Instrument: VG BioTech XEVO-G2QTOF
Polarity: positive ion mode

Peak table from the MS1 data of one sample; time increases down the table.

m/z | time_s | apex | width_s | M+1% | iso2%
299.262 | 654 | 2.0e2 | 3 | - | -
98.513 | 654 | 1.9e2 | 19 | - | -
510.439 | 654 | 1.9e2 | 4 | - | -
373.256 | 654 | 1.7e2 | 8 | - | -
279.092 | 654 | 1.5e2 | 5 | - | -
184.989 | 654 | 1.4e2 | 7 | - | -
154.990 | 655 | 3.3e2 | 24 | - | -
599.638 | 655 | 3.0e2 | 10 | - | -
465.382 | 655 | 2.8e2 | 9 | - | -
767.494 | 655 | 2.5e2 | 12 | - | -
153.125 | 655 | 2.2e2 | 16 | - | -
614.480 | 655 | 2.2e2 | 4 | - | -
665.418 | 655 | 1.5e2 | 9 | - | -
503.348 | 655 | 1.4e2 | 5 | - | -
547.353 | 655 | 3.7e2 | 5 | - | -
421.358 | 655 | 3.7e2 | 7 | - | -
415.280 | 655 | 3.6e2 | 12 | 40 | -
460.319 | 655 | 2.3e2 | 6 | - | -
571.461 | 655 | 1.8e2 | 9 | - | -
679.430 | 655 | 1.7e2 | 9 | - | -
422.390 | 655 | 1.7e2 | 13 | - | -
89.007 | 655 | 1.3e2 | 7 | - | -
135.081 | 655 | 1.3e2 | 6 | - | -
123.116 | 655 | 1.3e2 | 13 | - | -
88.509 | 655 | 1.1e2 | 16 | - | -
223.991 | 656 | 3.7e2 | 8 | - | -
438.375 | 656 | 3.5e2 | 6 | - | -
343.224 | 656 | 3.1e2 | 7 | - | -
570.458 | 656 | 2.6e2 | 15 | - | -
649.405 | 656 | 2.6e2 | 4 | - | -
245.118 | 656 | 2.2e2 | 7 | - | -
143.124 | 656 | 2.2e2 | 9 | - | -
631.401 | 656 | 2.1e2 | 16 | - | -
422.382 | 656 | 2.1e2 | 10 | - | -
658.519 | 656 | 2.0e2 | 8 | - | -
173.132 | 656 | 1.5e2 | 8 | - | -
195.120 | 656 | 1.2e2 | 5 | - | -
383.261 | 657 | 3.8e2 | 8 | - | -
435.288 | 657 | 3.8e2 | 8 | - | -
635.402 | 657 | 2.8e2 | 7 | - | -
597.389 | 657 | 2.8e2 | 6 | - | -
394.353 | 657 | 2.3e2 | 12 | - | -
391.284 | 657 | 2.3e2 | 4 | - | -
409.269 | 657 | 1.7e2 | 5 | - | -
111.521 | 657 | 1.7e2 | 10 | - | -
282.276 | 657 | 1.5e2 | 5 | - | -
237.223 | 657 | 1.5e2 | 8 | - | -
109.101 | 657 | 1.4e2 | 10 | - | -
811.499 | 657 | 1.4e2 | 6 | - | -
527.437 | 657 | 1.1e2 | 6 | - | -
927.240 | 657 | 1.1e2 | 13 | - | -
383.246 | 658 | 2.2e2 | 12 | - | -
316.206 | 658 | 2.1e2 | 8 | - | -
439.384 | 658 | 2.1e2 | 4 | - | -
269.247 | 658 | 1.6e2 | 13 | - | -
341.204 | 658 | 1.6e2 | 5 | - | -
249.152 | 658 | 1.4e2 | 6 | - | -
242.288 | 658 | 1.3e2 | 9 | - | -
407.255 | 658 | 1.2e2 | 10 | - | -
482.400 | 659 | 3.8e2 | 8 | - | -
333.300 | 659 | 3.7e2 | 8 | - | -
438.381 | 659 | 3.6e2 | 5 | - | -
295.235 | 659 | 1.4e2 | 9 | - | -
237.149 | 659 | 1.4e2 | 27 | - | -
109.020 | 660 | 2.7e2 | 10 | - | -
549.177 | 660 | 2.6e2 | 7 | - | -
210.122 | 660 | 2.6e2 | 8 | - | -
184.131 | 660 | 2.5e2 | 8 | - | -
528.241 | 660 | 2.1e2 | 8 | - | -
377.198 | 660 | 2.0e2 | 8 | - | -
299.255 | 660 | 1.8e2 | 9 | - | -
279.089 | 660 | 1.3e2 | 8 | - | -
268.085 | 661 | 2.2e2 | 12 | - | -
679.441 | 661 | 2.1e2 | 11 | - | -
187.125 | 661 | 2.1e2 | 21 | - | -
136.022 | 661 | 1.8e2 | 15 | - | -
140.108 | 661 | 1.6e2 | 35 | - | -
349.199 | 661 | 1.5e2 | 8 | - | -
241.885 | 663 | 3.1e2 | 7 | - | -
268.081 | 663 | 2.3e2 | 12 | - | -
441.258 | 663 | 2.0e2 | 9 | - | -
109.023 | 664 | 3.4e2 | 14 | - | -
207.157 | 664 | 3.3e2 | 28 | - | -
158.116 | 664 | 2.9e2 | 5 | - | -
89.009 | 664 | 2.4e2 | 6 | - | -
251.184 | 664 | 2.1e2 | 17 | - | -
349.185 | 664 | 2.0e2 | 15 | - | -
180.988 | 664 | 1.8e2 | 15 | - | -
172.955 | 664 | 1.6e2 | 16 | - | -
295.224 | 665 | 3.8e2 | 6 | - | -
391.288 | 665 | 2.0e2 | 13 | - | -
437.185 | 665 | 1.3e2 | 11 | - | -
170.095 | 666 | 2.5e2 | 24 | - | -
254.153 | 666 | 2.4e2 | 12 | - | -
133.084 | 666 | 1.2e2 | 10 | - | -
723.461 | 666 | 1.1e2 | 12 | - | -
154.987 | 667 | 2.0e2 | 12 | - | -
70.066 | 667 | 1.4e2 | 12 | - | -
503.333 | 668 | 2.1e2 | 10 | - | -
241.161 | 668 | 2.0e2 | 10 | - | -
151.095 | 668 | 1.4e2 | 13 | - | -
335.194 | 670 | 1.8e2 | 23 | - | -
235.138 | 670 | 1.7e2 | 5 | - | -
349.175 | 670 | 1.7e2 | 11 | - | -
235.181 | 671 | 3.5e2 | 14 | - | -
354.414 | 671 | 3.4e2 | 8 | - | -
187.128 | 671 | 1.7e2 | 15 | - | -
191.960 | 672 | 2.0e2 | 23 | - | -
595.293 | 672 | 1.8e2 | 4 | - | -
584.474 | 672 | 1.7e2 | 6 | - | -
233.079 | 672 | 1.4e2 | 12 | - | -
561.387 | 673 | 2.5e2 | 4 | - | -
479.269 | 674 | 3.2e2 | 8 | - | -
182.188 | 674 | 2.0e2 | 22 | - | -
381.237 | 674 | 1.3e2 | 11 | - | -
97.969 | 674 | 1.2e2 | 12 | - | -
661.418 | 675 | 3.6e2 | 10 | - | -
473.320 | 675 | 1.5e2 | 11 | - | -
716.552 | 675 | 1.2e2 | 12 | - | -
693.461 | 675 | 1.2e2 | 10 | - | -
234.962 | 676 | 1.7e2 | 7 | - | -
189.963 | 676 | 1.4e2 | 13 | - | -
600.400 | 678 | 2.2e2 | 7 | - | -
170.981 | 678 | 1.8e2 | 16 | - | -
140.995 | 678 | 1.4e2 | 8 | - | -
633.427 | 678 | 1.3e2 | 12 | - | -
129.109 | 678 | 2.2e2 | 13 | - | -
138.993 | 678 | 2.1e2 | 6 | - | -
279.231 | 678 | 2.1e2 | 7 | - | -
142.100 | 678 | 2.0e2 | 9 | - | -
349.180 | 679 | 3.7e2 | 4 | - | -
181.987 | 679 | 1.8e2 | 15 | - | -
367.196 | 679 | 1.6e2 | 8 | - | -
135.081 | 679 | 1.2e2 | 11 | - | -
70.063 | 679 | 1.2e2 | 7 | - | -
236.146 | 680 | 3.3e2 | 10 | - | -
124.088 | 680 | 2.3e2 | 16 | - | -
363.162 | 680 | 1.6e2 | 12 | - | -
917.712 | 680 | 1.2e2 | 20 | - | -
394.228 | 681 | 3.6e2 | 8 | - | -
183.988 | 681 | 3.3e2 | 11 | - | -
365.178 | 681 | 2.0e2 | 12 | - | -
210.152 | 681 | 1.7e2 | 3 | - | -
124.111 | 681 | 1.5e2 | 14 | - | -
231.104 | 681 | 1.2e2 | 12 | - | -
180.991 | 682 | 3.4e2 | 17 | - | -
569.362 | 682 | 2.5e2 | 6 | - | -
198.147 | 682 | 2.2e2 | 17 | - | -
917.692 | 682 | 1.9e2 | 15 | - | -
378.204 | 682 | 1.8e2 | 6 | - | -
90.006 | 682 | 1.6e2 | 5 | - | -
235.137 | 682 | 1.4e2 | 10 | - | -
394.208 | 682 | 1.3e2 | 7 | - | -
200.126 | 682 | 1.2e2 | 9 | - | -
351.193 | 683 | 2.6e2 | 7 | - | -
70.066 | 683 | 2.3e2 | 8 | - | -
251.186 | 683 | 1.8e2 | 16 | - | -
115.089 | 683 | 1.1e2 | 17 | - | -
623.288 | 685 | 2.0e2 | 4 | - | -
647.244 | 685 | 1.8e2 | 5 | - | -
391.288 | 685 | 1.3e2 | 11 | - | -
139.987 | 686 | 2.0e2 | 11 | - | -
240.155 | 687 | 3.1e2 | 8 | - | -
335.199 | 687 | 2.7e2 | 21 | - | -
351.188 | 687 | 2.3e2 | 10 | - | -
284.334 | 687 | 1.4e2 | 7 | - | -
383.174 | 687 | 1.4e2 | 10 | - | -
130.158 | 688 | 3.5e2 | 30 | - | -
284.301 | 688 | 2.0e2 | 5 | - | -
369.204 | 688 | 1.5e2 | 10 | - | -
241.159 | 689 | 2.0e2 | 11 | - | -
422.305 | 689 | 1.8e2 | 10 | - | -
381.165 | 689 | 1.4e2 | 9 | - | -
290.147 | 689 | 1.2e2 | 16 | - | -
501.847 | 690 | 3.9e2 | 5 | - | -
279.159 | 690 | 3.9e2 | 5 | - | -
523.851 | 690 | 2.3e2 | 15 | 87 | -
502.841 | 690 | 1.8e2 | 6 | - | -
525.236 | 690 | 1.7e2 | 13 | - | -
1030.657 | 690 | 1.4e2 | 8 | - | -
545.862 | 690 | 1.3e2 | 9 | - | -
512.312 | 691 | 3.6e2 | 8 | - | -
1029.674 | 691 | 3.4e2 | 6 | - | -
986.641 | 691 | 2.5e2 | 12 | 69 | -
512.296 | 691 | 2.4e2 | 7 | - | -
112.090 | 691 | 2.3e2 | 11 | - | -
187.124 | 691 | 1.7e2 | 16 | - | -
535.313 | 691 | 1.7e2 | 6 | - | -
140.105 | 691 | 1.5e2 | 7 | - | -
235.134 | 691 | 1.4e2 | 10 | - | -
393.226 | 691 | 1.2e2 | 9 | - | -
184.982 | 693 | 3.0e2 | 8 | - | -
365.166 | 693 | 2.9e2 | 8 | - | -
986.660 | 693 | 2.9e2 | 9 | - | -
942.591 | 693 | 2.0e2 | 17 | - | -
279.090 | 693 | 1.9e2 | 10 | - | -
399.194 | 693 | 1.1e2 | 12 | - | -
499.343 | 693 | 1.1e2 | 10 | - | -
744.581 | 694 | 3.4e2 | 8 | - | -
876.666 | 694 | 3.3e2 | 7 | 50 | -
723.475 | 694 | 3.1e2 | 12 | - | -
513.292 | 694 | 3.0e2 | 11 | - | -
679.465 | 694 | 2.8e2 | 10 | - | -
613.521 | 694 | 2.1e2 | 8 | - | -
189.961 | 694 | 1.6e2 | 9 | - | -
657.526 | 694 | 1.2e2 | 8 | - | -
679.344 | 695 | 3.3e2 | 4 | - | -
760.415 | 695 | 3.2e2 | 5 | - | -
744.608 | 695 | 2.2e2 | 10 | 56 | -
242.282 | 695 | 1.9e2 | 9 | - | -
640.534 | 695 | 1.8e2 | 5 | - | -
719.474 | 695 | 1.6e2 | 12 | - | -
513.301 | 695 | 1.4e2 | 12 | - | -
112.082 | 695 | 1.3e2 | 10 | - | -
401.205 | 695 | 1.2e2 | 11 | - | -
275.129 | 695 | 1.2e2 | 9 | - | -
809.513 | 696 | 3.9e2 | 8 | - | -
552.486 | 696 | 2.7e2 | 6 | - | -
186.982 | 696 | 1.6e2 | 17 | - | -
480.424 | 697 | 2.2e2 | 7 | - | -
480.826 | 697 | 1.1e2 | 13 | - | -
661.441 | 698 | 1.9e2 | 8 | - | -
502.331 | 698 | 1.5e2 | 13 | - | -
468.271 | 698 | 1.4e2 | 13 | - | -
876.676 | 699 | 2.4e2 | 5 | - | -
154.989 | 699 | 1.5e2 | 15 | - | -
284.337 | 699 | 1.4e2 | 8 | - | -
534.314 | 699 | 1.4e2 | 9 | - | -
899.584 | 699 | 1.2e2 | 6 | - | -
234.963 | 701 | 1.8e2 | 8 | - | -
279.098 | 701 | 1.2e2 | 9 | - | -
413.295 | 702 | 3.0e2 | 9 | - | -
365.174 | 702 | 2.8e2 | 11 | - | -
284.293 | 702 | 1.9e2 | 8 | - | -
917.697 | 702 | 1.2e2 | 10 | - | -
254.154 | 703 | 3.3e2 | 8 | - | -
182.190 | 703 | 2.7e2 | 11 | - | -
422.256 | 703 | 2.5e2 | 7 | - | -
385.205 | 703 | 2.1e2 | 9 | - | -
251.186 | 703 | 1.9e2 | 5 | - | -
149.023 | 703 | 1.5e2 | 7 | - | -
678.450 | 703 | 1.4e2 | 6 | - | -
279.091 | 703 | 1.4e2 | 10 | - | -
122.924 | 703 | 1.2e2 | 11 | - | -
277.105 | 703 | 1.2e2 | 10 | - | -
335.203 | 703 | 3.2e2 | 4 | - | -
429.245 | 703 | 3.1e2 | 10 | - | -
363.155 | 703 | 2.2e2 | 25 | - | -
242.284 | 703 | 2.0e2 | 8 | - | -
170.985 | 703 | 1.5e2 | 9 | - | -
159.119 | 703 | 1.3e2 | 8 | - | -
139.913 | 703 | 1.2e2 | 14 | - | -
102.090 | 703 | 1.2e2 | 9 | - | -
367.189 | 704 | 3.8e2 | 11 | - | -
419.316 | 704 | 3.8e2 | 7 | - | -
112.086 | 704 | 3.7e2 | 9 | - | -
422.241 | 704 | 1.7e2 | 9 | - | -
379.147 | 704 | 1.6e2 | 9 | - | -
429.236 | 704 | 1.6e2 | 8 | - | -
129.110 | 704 | 1.4e2 | 17 | - | -
677.439 | 704 | 1.2e2 | 10 | - | -
347.183 | 705 | 2.7e2 | 14 | - | -
136.020 | 705 | 2.6e2 | 3 | - | -
143.128 | 705 | 2.0e2 | 10 | - | -
365.151 | 705 | 1.8e2 | 9 | - | -
353.198 | 705 | 1.6e2 | 7 | - | -
367.196 | 705 | 1.5e2 | 7 | - | -
383.183 | 705 | 1.4e2 | 8 | - | -
183.984 | 706 | 3.8e2 | 7 | - | -
381.172 | 706 | 1.8e2 | 11 | - | -
187.124 | 706 | 1.7e2 | 9 | - | -
170.096 | 706 | 2.1e2 | 13 | - | -
381.163 | 706 | 1.8e2 | 11 | - | -
251.183 | 706 | 1.2e2 | 8 | - | -
638.414 | 708 | 3.0e2 | 8 | - | -
242.288 | 708 | 2.3e2 | 4 | - | -
234.967 | 708 | 2.0e2 | 8 | - | -
139.986 | 708 | 1.2e2 | 10 | - | -
235.180 | 709 | 2.6e2 | 9 | - | -
747.418 | 710 | 2.3e2 | 5 | - | -
181.986 | 710 | 2.1e2 | 22 | - | -
637.411 | 711 | 3.9e2 | 9 | - | -
613.492 | 711 | 3.7e2 | 4 | - | -
171.146 | 711 | 2.5e2 | 18 | - | -
788.439 | 711 | 2.1e2 | 5 | - | -
638.406 | 711 | 1.4e2 | 4 | - | -
282.912 | 711 | 1.4e2 | 7 | - | -
793.561 | 712 | 2.6e2 | 5 | - | -
289.146 | 713 | 3.9e2 | 11 | - | -
233.079 | 713 | 2.9e2 | 25 | - | -
202.181 | 713 | 2.6e2 | 20 | - | -
333.154 | 713 | 1.9e2 | 7 | - | -
140.994 | 714 | 1.4e2 | 11 | - | -
347.190 | 714 | 1.3e2 | 17 | - | -
138.993 | 715 | 3.8e2 | 13 | - | -
970.650 | 715 | 3.7e2 | 7 | - | -
367.183 | 715 | 2.6e2 | 13 | - | -
284.328 | 715 | 2.0e2 | 9 | - | -
111.092 | 715 | 1.3e2 | 10 | - | -
277.107 | 715 | 1.1e2 | 8 | - | -
275.124 | 715 | 1.1e2 | 6 | - | -
515.853 | 717 | 2.9e2 | 12 | - | -
363.144 | 717 | 2.1e2 | 8 | - | -
1014.657 | 717 | 2.0e2 | 7 | - | -
112.016 | 717 | 1.9e2 | 13 | - | -
516.365 | 717 | 1.9e2 | 6 | - | -
335.199 | 718 | 3.3e2 | 14 | - | -
548.331 | 718 | 2.9e2 | 11 | 76 | -
254.154 | 718 | 2.8e2 | 6 | - | -
1057.717 | 718 | 1.7e2 | 8 | - | -
90.506 | 718 | 1.5e2 | 7 | - | -
928.618 | 718 | 1.4e2 | 7 | - | -
1013.695 | 718 | 2.6e2 | 4 | - | -
549.338 | 718 | 2.5e2 | 3 | - | -
482.297 | 718 | 2.5e2 | 6 | - | -
860.680 | 718 | 2.1e2 | 5 | - | -
570.343 | 718 | 1.9e2 | 6 | - | -
971.659 | 718 | 1.7e2 | 7 | - | -
279.098 | 718 | 1.6e2 | 19 | - | -
494.350 | 718 | 1.5e2 | 4 | - | -
860.664 | 719 | 1.9e2 | 7 | - | -
493.839 | 719 | 1.9e2 | 7 | - | -
772.612 | 720 | 3.7e2 | 4 | - | -
526.820 | 720 | 3.5e2 | 7 | 88 | -
839.580 | 720 | 2.7e2 | 4 | - | -
236.957 | 720 | 2.3e2 | 7 | - | -
772.629 | 720 | 1.6e2 | 6 | - | -
860.646 | 720 | 1.4e2 | 5 | - | -
853.586 | 720 | 1.4e2 | 8 | - | -
383.176 | 720 | 1.2e2 | 8 | - | -
494.836 | 720 | 1.2e2 | 11 | - | -
421.250 | 720 | 1.2e2 | 4 | - | -
399.202 | 720 | 1.2e2 | 10 | - | -
750.521 | 720 | 3.2e2 | 9 | - | -
98.512 | 720 | 1.9e2 | 15 | - | -
321.135 | 720 | 1.8e2 | 8 | - | -
139.987 | 720 | 1.6e2 | 7 | - | -
904.689 | 720 | 1.3e2 | 6 | - | -
138.995 | 721 | 3.5e2 | 20 | - | -
640.536 | 721 | 3.5e2 | 7 | - | -
882.610 | 721 | 2.9e2 | 6 | - | -
353.209 | 721 | 2.1e2 | 5 | - | -
537.866 | 721 | 1.9e2 | 6 | - | -
129.108 | 721 | 1.1e2 | 8 | - | -
1013.669 | 722 | 3.6e2 | 11 | - | -
284.334 | 722 | 2.4e2 | 6 | - | -
927.632 | 722 | 2.2e2 | 7 | - | -
369.205 | 722 | 2.0e2 | 9 | - | -
287.884 | 722 | 1.7e2 | 10 | - | -
773.611 | 722 | 1.5e2 | 5 | - | -
399.175 | 722 | 1.3e2 | 9 | - | -
281.249 | 722 | 1.2e2 | 13 | - | -
548.820 | 722 | 1.2e2 | 10 | - | -
809.528 | 722 | 1.1e2 | 9 | - | -
146.980 | 723 | 3.8e2 | 29 | - | -
367.190 | 723 | 3.5e2 | 9 | - | -
573.410 | 723 | 3.3e2 | 9 | 51 | -
202.178 | 723 | 2.4e2 | 6 | - | -
391.278 | 723 | 2.0e2 | 8 | - | -
751.526 | 723 | 1.7e2 | 7 | - | -
282.910 | 723 | 1.2e2 | 7 | - | -
441.333 | 725 | 3.1e2 | 5 | - | -
529.393 | 725 | 3.0e2 | 9 | - | -
200.161 | 725 | 2.7e2 | 7 | - | -
530.387 | 725 | 1.3e2 | 7 | - | -
504.814 | 725 | 2.1e2 | 5 | - | -
525.219 | 725 | 1.6e2 | 9 | - | -
226.188 | 725 | 1.5e2 | 8 | - | -
441.259 | 725 | 1.5e2 | 14 | - | -
596.524 | 725 | 1.5e2 | 9 | - | -
142.960 | 725 | 1.4e2 | 7 | - | -
326.373 | 725 | 1.2e2 | 9 | - | -
140.104 | 725 | 1.1e2 | 8 | - | -
485.355 | 726 | 3.1e2 | 6 | - | -
158.121 | 726 | 2.4e2 | 4 | - | -
170.097 | 726 | 2.1e2 | 6 | - | -
184.128 | 726 | 2.0e2 | 6 | - | -
529.383 | 727 | 3.2e2 | 8 | - | -
881.627 | 727 | 1.6e2 | 9 | - | -
493.837 | 727 | 1.6e2 | 4 | - | -
191.959 | 727 | 1.5e2 | 12 | - | -
158.153 | 727 | 1.3e2 | 11 | - | -
103.132 | 727 | 1.2e2 | 7 | - | -
379.146 | 727 | 1.1e2 | 8 | - | -
184.989 | 727 | 2.9e2 | 11 | - | -
236.964 | 727 | 2.5e2 | 9 | - | -
240.164 | 728 | 3.7e2 | 10 | - | -
351.195 | 728 | 3.1e2 | 11 | - | -
429.244 | 728 | 2.4e2 | 13 | - | -
287.892 | 728 | 1.7e2 | 10 | - | -
472.431 | 728 | 1.2e2 | 4 | - | -
466.341 | 729 | 3.6e2 | 8 | - | -
200.998 | 729 | 2.6e2 | 9 | - | -
429.236 | 729 | 1.8e2 | 10 | - | -
494.810 | 729 | 1.1e2 | 6 | - | -
349.186 | 730 | 1.9e2 | 7 | - | -
158.097 | 730 | 1.2e2 | 6 | - | -
897.596 | 730 | 1.1e2 | 9 | - | -
355.411 | 731 | 1.9e2 | 8 | - | -
721.495 | 731 | 1.6e2 | 6 | - | -
